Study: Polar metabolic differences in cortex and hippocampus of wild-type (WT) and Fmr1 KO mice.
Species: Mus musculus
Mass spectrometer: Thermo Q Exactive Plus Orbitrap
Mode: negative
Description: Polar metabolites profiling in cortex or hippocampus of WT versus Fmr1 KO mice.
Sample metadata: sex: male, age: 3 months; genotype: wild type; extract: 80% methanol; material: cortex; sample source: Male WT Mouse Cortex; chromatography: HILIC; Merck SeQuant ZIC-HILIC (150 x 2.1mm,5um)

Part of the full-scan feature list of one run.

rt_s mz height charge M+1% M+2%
273 402.061 1.6e5 - - -
273 91.029 1.2e5 - - -
273 131.035 9.2e4 - - -
273 240.085 7.7e4 1 7 -
273 147.067 5.4e4 - - -
273 138.066 4.3e4 - - -
273 146.071 4.3e4 - - -
273 124.039 4.1e4 - - -
273 218.092 4.0e4 - - -
273 213.089 3.8e4 - - -
273 100.984 3.5e4 - - -
273 122.024 3.5e4 - - -
273 125.034 3.4e4 - - -
273 218.114 3.2e4 - - -
273 113.060 3.2e4 - - -
275 95.024 3.0e4 - - -
276 71.012 1.7e5 - - -
276 73.028 1.6e5 - - -
276 188.056 5.1e4 - - -
276 155.001 3.5e4 - - -
276 251.079 3.3e4 - - -
278 90.008 1.6e5 - - -
278 128.034 1.5e5 - - -
278 133.051 4.8e4 - - -
278 79.956 4.3e4 - - -
278 470.159 4.0e4 - - -
278 144.029 3.9e4 - - -
278 218.094 3.1e4 - - -
279 131.035 9.7e4 - - -
279 518.145 3.5e4 1 21 -
279 932.500 3.1e4 - - -
279 160.051 3.0e4 - - -
280 167.001 6.9e4 - - -
280 355.046 4.6e4 - - -
280 221.030 3.3e4 - - -
282 130.050 1.5e5 - - -
282 167.016 3.7e4 - - -
282 243.135 3.2e4 - - -
282 484.156 3.1e4 - - -
283 121.028 3.1e5 - - -
283 131.035 7.4e4 - - -
285 115.075 2.9e5 - - -
285 113.054 4.0e4 - - -
286 305.037 8.4e4 - - -
286 381.006 3.1e4 - - -
288 90.008 1.7e5 - - -
288 190.017 7.6e4 - - -
288 167.016 5.9e4 - - -
288 166.009 4.9e4 - - -
288 434.088 4.1e4 - - -
288 432.070 3.2e4 - - -
288 124.006 3.1e4 - - -
289 173.986 2.1e5 - - -
289 109.005 1.1e5 - - -
289 103.998 4.5e4 - - -
291 121.028 2.7e5 - - -
291 130.050 1.7e5 - - -
291 147.044 1.5e5 - - -
291 91.029 1.4e5 - - -
291 180.033 1.3e5 - - -
291 142.050 1.1e5 - - -
291 131.035 9.8e4 - - -
291 130.040 8.4e4 - - -
291 134.035 8.3e4 - - -
291 190.071 7.7e4 - - -
291 147.067 6.7e4 - - -
291 133.051 6.5e4 - - -
291 178.007 5.3e4 - - -
291 169.061 4.1e4 - - -
291 202.073 4.0e4 - - -
291 125.034 3.9e4 - - -
291 245.067 3.5e4 - - -
291 525.088 4.7e4 - - -
291 430.123 4.4e4 1 17 -
292 143.107 2.8e5 - - -
292 281.036 2.0e5 1 12 -
292 110.024 1.3e5 - - -
292 106.980 9.3e4 - - -
292 179.016 6.1e4 - - -
292 79.956 6.0e4 - - -
292 110.035 5.3e4 - - -
292 123.901 4.2e4 - - -
292 266.048 4.2e4 1 15 -
292 281.115 4.1e4 - - -
292 413.168 3.9e4 1 18 -
292 95.024 3.6e4 - - -
293 244.065 2.4e5 - - -
293 135.044 1.5e5 - - -
293 426.124 1.2e5 1 15 -
293 433.106 7.9e4 - - -
293 481.194 7.9e4 1 26 -
293 112.016 6.7e4 - - -
293 569.254 6.0e4 - - -
293 555.238 5.9e4 1 32 -
293 119.049 3.4e4 - - -
294 509.114 2.3e5 1 20 -
294 494.122 2.1e5 - - -
295 531.097 8.4e4 1 24 -
295 591.106 4.3e4 1 42 -
295 140.034 3.8e4 - - -
